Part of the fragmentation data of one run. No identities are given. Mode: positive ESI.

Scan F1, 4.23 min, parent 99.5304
[97.007,999]
[88.020,123]
[80.987,110]
[78.989,62]
[74.049,99]
[60.023,249]
[59.028,233]
[56.941,207]
[55.030,29]

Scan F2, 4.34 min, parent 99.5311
[97.008,999]
[80.966,97]
[78.990,109]
[70.052,60]
[61.022,97]
[60.024,592]
[56.941,505]
[55.028,147]

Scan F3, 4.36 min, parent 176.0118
[158.012,29]
[153.007,40]
[148.027,70]
[143.022,23]
[134.994,34]
[130.015,51]
[125.009,445]
[116.981,412]
[106.995,820]
[97.008,999]
[88.978,34]
[78.989,300]
[72.975,39]
[62.984,49]

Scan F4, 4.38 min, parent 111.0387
[108.963,24]
[105.017,44]
[99.015,20]
[97.029,131]
[96.009,147]
[92.985,27]
[90.947,34]
[87.000,94]
[74.965,51]
[70.052,21]
[68.035,21]
[56.942,999]
[54.992,27]

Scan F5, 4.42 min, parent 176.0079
[158.012,29]
[153.006,39]
[148.027,66]
[143.021,22]
[134.994,37]
[130.015,55]
[125.009,453]
[120.029,21]
[116.981,414]
[106.995,812]
[97.008,999]
[88.978,35]
[78.989,302]
[72.975,33]
[62.984,49]

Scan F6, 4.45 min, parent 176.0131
[158.012,35]
[153.006,40]
[148.027,70]
[134.994,29]
[130.015,56]
[125.009,445]
[116.981,387]
[106.995,787]
[97.008,999]
[88.978,31]
[78.989,289]
[72.975,35]
[62.984,55]

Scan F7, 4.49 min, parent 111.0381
[108.961,39]
[105.017,34]
[97.028,108]
[96.008,220]
[92.985,24]
[88.020,41]
[87.000,101]
[74.965,73]
[56.941,999]

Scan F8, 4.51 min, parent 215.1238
[200.004,34]
[195.001,34]
[184.978,30]
[176.990,40]
[176.022,803]
[166.038,143]
[162.016,117]
[158.012,638]
[153.006,56]
[150.023,111]
[149.949,21]
[148.027,203]
[143.021,82]
[139.000,376]
[134.994,36]
[132.011,48]
[130.015,89]
[125.993,76]
[125.009,999]
[120.987,100]
[116.981,443]
[106.995,802]
[102.973,75]
[97.008,243]
[88.010,21]
[84.955,512]
[78.989,57]
[56.942,29]

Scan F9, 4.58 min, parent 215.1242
[194.999,41]
[194.032,30]
[176.989,46]
[176.022,812]
[167.960,36]
[166.039,138]
[162.016,135]
[158.012,754]
[157.010,29]
[153.006,88]
[150.023,128]
[148.027,183]
[144.005,61]
[143.021,106]
[138.999,360]
[134.995,48]
[132.011,60]
[130.015,115]
[125.993,86]
[125.009,999]
[122.026,32]
[120.987,100]
[116.981,549]
[106.995,921]
[102.972,69]
[97.008,310]
[84.955,490]
[78.989,68]

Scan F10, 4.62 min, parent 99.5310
[80.966,162]
[60.024,999]
[59.028,582]
[56.942,505]
[46.030,48]

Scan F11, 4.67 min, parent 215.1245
[194.033,34]
[185.015,31]
[176.990,39]
[176.022,822]
[166.038,173]
[162.017,105]
[158.012,733]
[157.010,30]
[153.006,50]
[150.023,113]
[148.027,182]
[143.021,75]
[138.999,337]
[134.995,58]
[132.011,82]
[131.937,39]
[130.015,97]
[125.993,76]
[125.009,996]
[122.025,37]
[120.987,92]
[116.981,530]
[106.995,999]
[102.972,86]
[97.008,253]
[88.950,26]
[84.955,559]
[78.989,44]

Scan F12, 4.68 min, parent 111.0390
[105.017,52]
[97.028,107]
[96.009,185]
[92.986,36]
[91.059,26]
[87.000,153]
[79.010,36]
[74.965,93]
[71.018,20]
[69.033,21]
[65.022,45]
[56.941,999]

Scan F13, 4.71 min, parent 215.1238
[194.999,46]
[194.031,43]
[176.988,33]
[176.022,887]
[167.959,33]
[166.038,194]
[162.016,123]
[158.012,773]
[157.011,37]
[153.006,93]
[150.023,144]
[148.027,247]
[143.021,83]
[138.999,382]
[134.995,41]
[132.011,65]
[131.937,34]
[130.015,101]
[125.993,84]
[125.009,999]
[122.025,32]
[120.986,97]
[116.982,460]
[106.995,821]
[102.973,51]
[97.008,298]
[84.955,523]
[78.989,53]

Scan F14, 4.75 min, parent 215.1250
[200.006,31]
[195.000,30]
[194.031,42]
[176.023,914]
[167.961,37]
[166.038,180]
[162.016,111]
[158.012,795]
[153.006,72]
[150.023,153]
[148.027,212]
[144.006,42]
[143.022,81]
[139.000,299]
[134.995,29]
[132.011,53]
[131.937,30]
[130.015,92]
[125.993,66]
[125.009,999]
[122.026,47]
[120.987,85]
[116.981,480]
[106.995,980]
[102.972,65]
[97.008,382]
[84.955,518]
[78.990,60]

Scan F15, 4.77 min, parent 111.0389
[108.962,116]
[105.017,44]
[97.029,198]
[96.009,189]
[95.011,27]
[92.047,38]
[88.021,112]
[87.001,233]
[79.047,25]
[74.966,99]
[56.942,999]

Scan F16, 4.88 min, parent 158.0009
[152.032,34]
[143.021,52]
[138.999,135]
[135.057,33]
[134.020,102]
[130.989,34]
[125.009,334]
[120.030,33]
[116.981,87]
[116.007,38]
[113.040,88]
[111.000,53]
[106.995,171]
[105.041,34]
[102.972,41]
[102.129,68]
[100.029,52]
[99.045,34]
[97.992,113]
[97.008,381]
[95.085,43]
[85.060,48]
[84.954,70]
[81.063,38]
[78.989,40]
[60.024,47]
[58.043,262]
[56.941,999]

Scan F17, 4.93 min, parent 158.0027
[153.007,37]
[138.999,90]
[134.020,110]
[130.989,37]
[125.009,313]
[122.047,56]
[116.981,88]
[116.007,51]
[113.041,79]
[111.000,39]
[106.995,167]
[105.041,50]
[102.972,32]
[102.129,49]
[99.045,31]
[97.992,125]
[97.008,327]
[95.085,96]
[84.955,94]
[81.063,34]
[78.990,30]
[74.966,67]
[72.975,31]
[62.984,31]
[60.025,29]
[58.043,264]
[56.942,999]
[55.029,34]

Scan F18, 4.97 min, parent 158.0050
[138.999,116]
[135.056,34]
[134.020,81]
[131.982,29]
[130.990,34]
[126.052,55]
[125.009,346]
[120.029,43]
[116.981,113]
[116.007,48]
[114.049,35]
[113.969,38]
[113.041,96]
[108.962,26]
[106.995,179]
[105.041,50]
[102.130,60]
[97.992,98]
[97.008,515]
[95.085,60]
[84.955,108]
[81.064,28]
[78.989,47]
[74.966,45]
[60.024,45]
[58.043,306]
[57.047,95]
[56.942,999]

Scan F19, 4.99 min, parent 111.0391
[108.962,34]
[105.017,102]
[100.024,32]
[97.028,131]
[96.009,339]
[95.021,20]
[90.946,47]
[88.020,98]
[87.000,195]
[82.058,35]
[79.057,30]
[77.992,44]
[71.049,63]
[69.056,53]
[67.039,27]
[56.942,999]
[54.994,29]

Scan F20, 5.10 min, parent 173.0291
[153.006,29]
[151.026,24]
[150.023,571]
[148.027,188]
[145.044,26]
[143.022,25]
[140.038,29]
[132.011,374]
[130.015,126]
[127.005,33]
[125.009,405]
[122.025,540]
[120.029,83]
[116.981,224]
[108.991,32]
[106.995,410]
[106.027,23]
[104.011,227]
[99.004,361]
[97.008,999]
[90.975,60]
[88.978,78]
[88.010,307]
[86.014,41]
[80.986,128]
[78.989,244]
[62.984,25]
[56.941,26]

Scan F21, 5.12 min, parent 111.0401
[108.962,55]
[105.019,87]
[97.028,229]
[96.010,465]
[95.035,21]
[88.019,122]
[87.000,162]
[82.060,31]
[74.966,68]
[69.057,27]
[67.039,63]
[56.941,999]
[55.029,43]

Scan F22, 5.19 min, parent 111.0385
[108.962,91]
[107.025,28]
[105.018,28]
[97.028,169]
[96.009,395]
[88.020,170]
[87.000,195]
[80.027,103]
[68.980,44]
[67.027,32]
[57.047,44]
[56.942,999]

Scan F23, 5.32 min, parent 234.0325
[229.035,216]
[217.071,184]
[212.971,999]
[209.012,261]
[205.072,161]
[194.975,711]
[184.978,485]
[181.046,167]
[179.116,188]
[176.022,577]
[174.994,204]
[168.983,361]
[167.986,381]
[167.005,213]
[165.042,340]
[158.012,763]
[150.984,200]
[150.023,204]
[148.027,229]
[145.026,198]
[139.991,225]
[125.009,971]
[116.982,240]
[107.963,156]
[106.995,419]
[105.966,154]
[97.007,227]
[57.047,228]

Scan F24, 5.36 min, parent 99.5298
[97.008,237]
[88.019,53]
[82.060,31]
[80.968,49]
[69.020,46]
[62.910,57]
[60.024,999]
[59.028,605]
[57.047,74]
[56.941,591]
[55.029,103]

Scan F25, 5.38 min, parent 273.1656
[271.155,489]
[257.970,64]
[252.967,508]
[249.097,85]
[234.958,940]
[232.978,58]
[230.998,86]
[230.038,61]
[229.035,999]
[226.972,179]
[226.052,136]
[224.933,69]
[222.067,89]
[216.948,175]
[212.972,83]
[211.026,308]
[210.958,55]
[208.964,83]
[208.042,48]
[205.072,75]
[198.939,174]
[193.017,228]
[190.953,59]
[184.978,109]
[149.026,48]
[138.999,57]
[105.036,239]
[84.955,71]

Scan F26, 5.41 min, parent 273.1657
[271.155,285]
[257.970,45]
[252.966,439]
[251.111,51]
[250.949,78]
[234.957,878]
[232.978,44]
[230.999,92]
[230.038,48]
[229.035,999]
[227.052,48]
[226.971,172]
[226.052,146]
[222.067,54]
[216.948,119]
[212.972,144]
[211.025,461]
[210.959,96]
[208.964,108]
[208.042,44]
[198.938,112]
[193.016,210]
[185.049,62]
[162.016,59]
[138.999,56]
[105.036,208]
[97.009,45]
[84.955,85]

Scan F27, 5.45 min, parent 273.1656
[271.154,265]
[257.971,48]
[252.967,485]
[250.950,46]
[235.176,73]
[234.958,675]
[232.979,49]
[230.999,111]
[230.037,48]
[229.035,999]
[226.972,150]
[226.051,131]
[224.934,91]
[216.948,183]
[212.972,67]
[211.026,356]
[210.959,64]
[208.963,54]
[203.037,47]
[198.938,97]
[193.016,162]
[190.953,88]
[184.978,85]
[177.080,52]
[149.026,54]
[105.036,245]
[97.007,56]
[84.955,85]

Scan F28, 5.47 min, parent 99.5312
[97.007,450]
[88.021,62]
[81.064,52]
[80.967,79]
[70.053,42]
[60.024,999]
[59.028,563]
[58.042,45]
[56.942,870]
[55.029,68]

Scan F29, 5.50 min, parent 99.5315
[97.008,129]
[95.019,30]
[80.965,43]
[72.069,31]
[60.024,999]
[59.028,361]
[56.941,664]

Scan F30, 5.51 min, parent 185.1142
[174.994,84]
[162.017,229]
[159.978,26]
[157.011,117]
[154.972,36]
[154.084,114]
[149.994,27]
[148.985,29]
[144.005,92]
[138.999,999]
[134.067,56]
[131.982,87]
[130.028,24]
[126.975,41]
[125.993,143]
[121.972,23]
[120.987,205]
[113.968,46]
[108.962,74]
[102.972,145]
[98.984,38]
[97.969,146]
[90.945,36]
[84.955,994]
[72.926,27]
[60.938,27]
[59.028,31]
[56.942,48]

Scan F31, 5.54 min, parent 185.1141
[180.027,24]
[174.993,84]
[162.016,189]
[159.980,21]
[157.011,102]
[154.083,79]
[149.993,34]
[148.999,20]
[144.005,72]
[141.967,34]
[138.999,861]
[134.068,21]
[132.985,22]
[131.982,78]
[126.975,54]
[125.993,107]
[124.960,20]
[120.987,136]
[113.969,47]
[108.962,86]
[102.972,86]
[98.985,55]
[97.969,118]
[84.955,999]
[81.063,21]
[60.938,23]
[57.047,29]
[56.942,36]

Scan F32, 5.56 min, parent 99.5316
[97.008,240]
[88.020,57]
[85.024,62]
[72.069,44]
[60.024,934]
[59.028,511]
[56.942,999]
[55.030,183]
[46.979,49]

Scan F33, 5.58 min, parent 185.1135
[181.048,22]
[177.988,20]
[174.995,77]
[162.016,196]
[159.977,44]
[157.011,90]
[154.084,35]
[149.993,31]
[148.986,29]
[144.005,82]
[139.000,777]
[132.985,27]
[131.982,80]
[126.976,44]
[125.993,47]
[120.987,143]
[113.968,30]
[108.963,71]
[105.036,35]
[102.973,139]
[98.985,44]
[97.969,106]
[90.946,29]
[84.955,999]
[81.063,35]
[60.938,37]
[56.919,24]
[55.029,31]

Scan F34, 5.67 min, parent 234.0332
[229.035,521]
[212.972,999]
[211.025,169]
[209.013,330]
[194.974,740]
[193.036,190]
[191.004,142]
[184.977,470]
[181.047,143]
[176.022,699]
[168.983,500]
[167.987,265]
[165.023,219]
[158.011,488]
[153.007,147]
[150.970,167]
[150.022,187]
[148.025,173]
[147.033,156]
[139.990,211]
[139.000,149]
[125.009,905]
[116.981,223]
[106.995,479]
[105.965,175]
[105.036,150]
[101.061,173]
[97.008,298]

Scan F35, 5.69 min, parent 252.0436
[234.958,51]
[230.038,126]
[229.035,999]
[226.052,67]
[212.972,92]
[212.029,45]
[211.026,399]
[203.038,44]
[201.042,114]
[193.016,205]
[186.973,66]
[185.048,100]
[184.978,85]
[183.032,36]
[167.037,75]
[162.016,116]
[149.027,88]
[148.027,41]
[144.005,72]
[138.999,166]
[130.015,38]
[125.993,73]
[105.036,189]
[97.008,132]
[95.016,65]
[88.978,46]
[84.955,192]
[78.989,54]

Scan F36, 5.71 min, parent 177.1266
[158.012,26]
[153.006,38]
[148.027,70]
[143.021,21]
[134.994,32]
[130.015,46]
[125.009,456]
[120.029,20]
[116.981,377]
[106.995,743]
[97.008,999]
[88.978,36]
[78.989,273]
[72.975,42]
[62.984,59]
[59.028,28]
[56.941,40]

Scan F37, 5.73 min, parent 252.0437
[234.957,35]
[230.039,118]
[229.035,999]
[226.052,56]
[212.971,86]
[212.029,50]
[211.026,423]
[203.038,43]
[201.042,110]
[193.016,228]
[186.974,53]
[185.048,101]
[184.978,78]
[183.032,49]
[167.037,69]
[162.016,104]
[149.027,100]
[148.028,59]
[144.006,64]
[138.999,117]
[125.993,96]
[105.036,182]
[97.008,110]
[95.015,62]
[88.979,46]
[84.955,193]
[78.990,47]
[76.997,32]

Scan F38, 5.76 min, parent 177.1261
[162.113,23]
[158.012,23]
[153.006,40]
[148.027,76]
[143.022,26]
[134.995,29]
[130.015,57]
[125.009,472]
[120.029,20]
[116.981,415]
[106.995,776]
[97.008,999]
[88.978,32]
[78.989,277]
[72.975,40]
[62.984,58]
[59.028,58]
[56.941,40]

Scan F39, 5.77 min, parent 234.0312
[229.035,539]
[212.972,999]
[211.025,235]
[209.013,490]
[194.975,884]
[185.047,229]
[184.978,539]
[179.115,227]
[176.022,778]
[175.028,222]
[174.993,255]
[168.985,372]
[167.987,529]
[167.003,246]
[165.024,341]
[158.012,802]
[150.023,231]
[139.990,336]
[130.015,219]
[125.009,788]
[116.981,375]
[106.994,703]
[105.966,270]
[105.036,406]
[101.061,302]
[97.008,323]
[91.052,238]
[57.047,341]

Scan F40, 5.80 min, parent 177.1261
[162.113,32]
[158.012,27]
[153.006,43]
[148.027,80]
[143.022,26]
[134.995,36]
[131.093,30]
[130.015,48]
[125.009,458]
[120.029,22]
[116.981,383]
[106.995,781]
[97.008,999]
[88.978,36]
[78.989,282]
[72.975,37]
[62.984,49]
[59.028,80]
[56.941,57]

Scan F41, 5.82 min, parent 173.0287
[153.006,25]
[151.026,26]
[150.023,556]
[148.027,197]
[145.044,25]
[140.038,28]
[132.011,424]
[130.015,196]
[127.005,34]
[125.009,323]
[122.025,540]
[120.029,95]
[118.988,28]
[117.019,25]
[116.981,144]
[108.991,32]
[106.995,328]
[104.011,254]
[102.015,36]
[99.004,364]
[97.008,999]
[90.975,103]
[88.978,116]
[88.010,339]
[86.014,53]
[80.986,122]
[78.989,273]
[56.941,29]

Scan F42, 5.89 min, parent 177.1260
[159.126,22]
[158.012,31]
[153.006,40]
[148.027,73]
[134.994,35]
[131.093,31]
[130.015,49]
[125.009,438]
[120.029,20]
[116.981,371]
[106.995,740]
[97.008,999]
[91.052,26]
[88.978,31]
[78.989,268]
[72.975,37]
[62.984,50]
[59.028,130]
[56.941,41]

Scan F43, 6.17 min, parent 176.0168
[158.012,23]
[153.007,43]
[148.027,74]
[143.021,28]
[134.995,32]
[130.015,50]
[125.009,432]
[120.030,21]
[116.981,382]
[106.995,744]
[97.008,999]
[88.979,32]
[78.989,259]
[72.976,31]
[62.984,48]

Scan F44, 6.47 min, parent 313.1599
[313.161,999]
[306.939,70]
[285.976,53]
[282.246,54]
[272.945,84]
[270.962,52]
[267.085,58]
[265.124,65]
[261.106,57]
[254.953,51]
[254.216,76]
[250.947,55]
[246.946,59]
[236.940,52]
[228.968,171]
[226.971,198]
[214.979,79]
[210.957,110]
[208.962,64]
[196.968,60]
[194.975,73]
[162.107,70]
[161.104,189]
[139.001,58]
[105.036,127]
[91.053,278]
[84.955,137]
[81.063,60]

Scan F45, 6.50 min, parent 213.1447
[185.013,37]
[168.092,37]
[167.092,172]
[162.017,263]
[158.087,167]
[157.011,53]
[150.023,795]
[149.949,47]
[144.005,93]
[142.992,64]
[140.075,42]
[138.999,661]
[132.011,384]
[131.937,46]
[131.068,56]
[128.957,45]
[125.993,160]
[122.025,241]
[120.987,186]
[106.994,35]
[104.011,63]
[102.972,87]
[99.005,40]
[95.085,35]
[88.950,42]
[88.010,73]
[84.955,999]
[56.942,36]

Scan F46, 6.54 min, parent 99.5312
[95.017,46]
[70.053,28]
[60.024,999]
[59.028,271]
[58.006,27]
[56.942,357]
[55.029,52]

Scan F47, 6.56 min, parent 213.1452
[185.014,33]
[168.034,72]
[167.960,66]
[167.092,167]
[162.017,254]
[158.087,181]
[157.011,89]
[151.026,38]
[150.023,840]
[149.948,35]
[146.970,61]
[144.005,121]
[142.993,40]
[140.076,39]
[138.999,678]
[132.011,270]
[131.937,76]
[131.070,44]
[125.993,175]
[122.025,209]
[120.986,156]
[104.011,101]
[102.972,101]
[99.004,54]
[95.086,45]
[88.011,85]
[84.955,999]
[57.046,32]

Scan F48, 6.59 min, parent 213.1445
[172.178,42]
[168.034,46]
[167.960,66]
[167.092,239]
[162.016,262]
[159.086,43]
[158.086,146]
[157.010,64]
[150.023,811]
[149.948,59]
[146.970,64]
[144.005,100]
[140.075,40]
[138.999,961]
[132.011,430]
[131.937,94]
[131.069,41]
[128.957,68]
[125.993,210]
[122.026,215]
[120.987,162]
[104.011,95]
[102.972,97]
[99.004,67]
[95.086,40]
[88.950,76]
[88.011,118]
[84.955,999]

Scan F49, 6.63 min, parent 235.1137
[214.978,126]
[212.972,419]
[194.974,450]
[185.014,116]
[184.977,308]
[176.965,90]
[176.022,373]
[168.983,381]
[166.038,93]
[165.043,158]
[158.012,244]
[157.071,88]
[150.972,132]
[150.022,371]
[148.026,92]
[147.031,117]
[132.011,137]
[125.009,275]
[117.075,405]
[113.031,212]
[109.962,90]
[107.963,159]
[106.995,194]
[95.016,485]
[91.052,999]
[81.063,202]
[76.996,216]
[57.047,117]

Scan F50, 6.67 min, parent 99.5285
[97.008,33]
[83.081,20]
[60.024,999]
[59.028,247]
[56.942,177]

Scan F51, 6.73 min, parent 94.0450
[89.037,156]
[81.027,165]
[80.027,305]
[77.030,262]
[67.040,190]
[53.012,999]

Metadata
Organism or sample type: Taonia atomaria
MS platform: LCMS-qTOF
Study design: Surface metabolites of the brown alga Taonia atomaria were extracted by a brief methanol dip as part of the EMBRC-France EMPREINTES project.
Preparation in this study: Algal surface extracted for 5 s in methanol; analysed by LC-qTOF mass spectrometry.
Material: algal surface extract
Extract: methanol, 5 s surface dip
Title: Taonia atomaria EMPREINTES project
